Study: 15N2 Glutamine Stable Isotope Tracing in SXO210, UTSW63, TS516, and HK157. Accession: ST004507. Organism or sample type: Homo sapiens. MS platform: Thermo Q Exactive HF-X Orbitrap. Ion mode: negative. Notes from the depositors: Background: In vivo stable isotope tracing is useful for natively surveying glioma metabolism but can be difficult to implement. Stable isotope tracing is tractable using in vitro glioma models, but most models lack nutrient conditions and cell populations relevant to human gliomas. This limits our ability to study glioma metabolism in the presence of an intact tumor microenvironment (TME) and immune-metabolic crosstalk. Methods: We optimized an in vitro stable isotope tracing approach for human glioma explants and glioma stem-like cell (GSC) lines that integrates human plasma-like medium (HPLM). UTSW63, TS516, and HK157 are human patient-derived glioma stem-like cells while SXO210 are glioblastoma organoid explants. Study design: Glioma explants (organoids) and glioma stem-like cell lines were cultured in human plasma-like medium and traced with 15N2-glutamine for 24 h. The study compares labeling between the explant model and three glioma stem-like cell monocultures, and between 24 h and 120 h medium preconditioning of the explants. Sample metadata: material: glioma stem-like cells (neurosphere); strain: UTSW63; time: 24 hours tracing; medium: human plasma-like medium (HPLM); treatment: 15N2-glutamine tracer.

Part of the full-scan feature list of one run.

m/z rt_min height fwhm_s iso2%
137.003 12.78 1.2e6 11 -
73.029 12.80 1.6e6 7 -
135.945 12.80 7.7e5 16 -
87.045 12.82 6.2e5 34 -
116.928 12.90 2.5e6 6 -
212.021 12.92 2.1e6 7 -
221.024 12.92 1.2e6 89 -
194.906 12.94 3.9e6 22 -
119.035 12.94 3.4e6 6 -
172.958 12.94 2.9e6 23 -
155.001 12.94 2.4e6 9 -
94.981 12.94 1.9e6 42 -
168.989 12.98 2.8e6 9 -
116.928 12.98 2.5e6 9 -
73.029 13.00 1.7e6 14 -
137.003 13.02 1.2e6 9 -
155.002 13.05 2.4e6 5 -
73.029 13.07 1.4e6 7 -
168.989 13.11 2.9e6 11 -
73.029 13.13 1.6e6 7 -
221.024 13.13 1.4e6 15 -
119.035 13.15 3.4e6 16 -
156.991 13.15 7.9e5 15 -
137.003 13.17 1.3e6 9 -
179.014 13.19 2.3e6 71 -
165.019 13.19 1.1e6 21 -
101.061 13.23 1.9e6 14 -
119.035 13.25 3.3e6 21 -
135.945 13.25 7.8e5 18 -
73.029 13.27 1.6e6 14 -
99.006 13.27 6.0e5 11 -
119.035 13.33 2.8e6 6 -
165.019 13.35 1.1e6 23 -
212.021 13.39 2.0e6 28 -
136.015 13.39 7.2e5 64 -
168.989 13.40 2.8e6 20 -
137.003 13.42 1.4e6 14 -
155.002 13.44 2.5e6 20 -
172.958 13.52 2.5e6 7 -
119.035 13.58 3.4e6 18 -
116.928 13.60 1.7e6 15 -
137.003 13.60 1.4e6 5 -
191.019 13.60 9.0e5 11 -
168.989 13.62 2.7e6 7 -
194.906 13.64 2.6e6 25 -
172.958 13.64 2.5e6 16 -
73.029 13.64 1.6e6 8 -
116.928 13.72 1.6e6 11 -
179.014 13.74 2.7e6 53 -
168.989 13.74 2.6e6 12 -
137.003 13.76 1.5e6 12 -
101.061 13.77 2.0e6 50 -
212.021 13.79 1.7e6 7 -
73.029 13.79 1.6e6 12 -
191.019 13.79 9.2e5 14 -
141.017 13.83 3.5e6 49 -
221.024 13.83 1.6e6 53 -
165.019 13.83 1.0e6 15 -
135.945 13.83 7.5e5 8 -
73.029 13.87 1.6e6 14 -
168.989 13.89 2.7e6 9 -
137.003 13.89 1.6e6 18 -
116.928 13.91 1.5e6 9 -
165.019 13.91 1.0e6 11 -
119.035 13.93 2.6e6 5 -
191.019 13.95 1.1e6 9 -
135.945 13.95 8.7e5 7 -
172.958 13.97 2.4e6 12 -
194.906 13.97 2.2e6 12 -
212.021 13.97 1.8e6 13 -
156.991 13.97 8.4e5 21 -
250.947 13.97 5.9e5 156 -
116.928 14.03 1.3e6 6 -
172.958 14.07 2.4e6 5 -
194.906 14.07 2.3e6 5 -
191.019 14.07 1.1e6 5 -
89.024 14.09 7.3e5 18 -
172.958 14.14 2.2e6 7 -
221.024 14.18 1.5e6 7 -
116.928 14.22 1.3e6 23 -
89.024 14.22 6.3e5 9 -
73.029 14.24 1.7e6 15 -
135.945 14.24 7.5e5 8 -
119.035 14.26 3.6e6 15 -
168.989 14.30 3.5e6 29 -
194.906 14.32 2.0e6 8 -
212.021 14.32 1.6e6 19 -
328.925 14.32 1.1e6 157 -
191.019 14.32 1.0e6 15 -
406.902 14.34 1.3e6 137 -
156.991 14.34 7.8e5 24 -
89.024 14.34 6.8e5 4 -
172.958 14.38 2.4e6 8 -
194.906 14.38 2.0e6 8 -
137.003 14.44 1.7e6 21 -
119.035 14.46 3.7e6 13 -
221.024 14.46 1.7e6 16 -
141.017 14.48 3.5e6 11 -
191.019 14.48 1.1e6 11 -
89.024 14.48 7.0e5 12 -
179.014 14.50 2.9e6 26 -
137.003 14.50 1.7e6 4 -
116.928 14.50 1.2e6 4 -
99.006 14.50 5.9e5 7 -
73.029 14.51 1.5e6 5 -
163.061 14.71 7.9e5 6 -
101.061 14.71 7.8e5 5 -
168.989 14.73 3.7e7 8 -
384.971 14.73 3.2e7 14 -
239.059 14.73 3.5e6 13 10
234.981 14.77 1.1e6 8 -
163.061 14.77 1.0e6 8 8
101.061 14.77 7.7e5 7 -
168.989 14.81 3.8e7 5 -
223.028 14.81 3.4e6 12 -
94.980 14.82 6.5e5 13 -
168.989 14.95 3.1e7 5 -
101.061 14.95 8.2e5 5 -
234.981 14.99 1.1e6 6 -
169.992 15.01 1.1e6 7 -
168.948 15.03 6.2e5 11 -
168.989 15.07 4.2e7 14 -
239.059 15.07 3.6e6 20 -
223.028 15.07 3.2e6 26 -
234.981 15.07 1.2e6 15 -
163.061 15.07 1.1e6 13 -
94.980 15.11 1.2e6 12 -
101.061 15.14 1.0e6 11 -
101.061 15.20 9.1e5 6 -
94.980 15.22 1.4e6 7 -
168.989 15.34 3.2e7 8 -
234.981 15.34 9.0e5 6 -
101.061 15.36 1.3e6 8 -
168.989 15.44 6.5e7 5 -
234.981 15.44 2.0e6 5 -
384.971 15.46 5.5e7 10 -
223.028 15.46 4.8e6 9 8
239.059 15.46 4.8e6 9 9
94.980 15.46 3.9e6 13 -
83.025 15.46 1.6e6 3 -
76.988 15.46 1.4e6 6 -
240.059 15.46 7.1e5 8 8
92.011 15.46 6.3e5 8 -
224.028 15.46 5.9e5 9 -
168.948 15.48 8.7e5 6 -
165.041 15.48 6.6e5 9 -
234.981 15.49 1.8e6 7 -
163.061 15.51 2.3e6 10 6
168.949 15.51 8.8e5 8 -
94.980 15.53 5.2e6 5 -
101.061 15.53 2.7e6 6 -
83.025 15.53 2.1e6 7 -
106.041 15.53 1.5e6 8 -
87.045 15.53 1.0e6 13 -
109.040 15.53 6.7e5 9 -
89.043 15.55 6.6e5 12 -
126.017 15.57 7.6e5 9 -
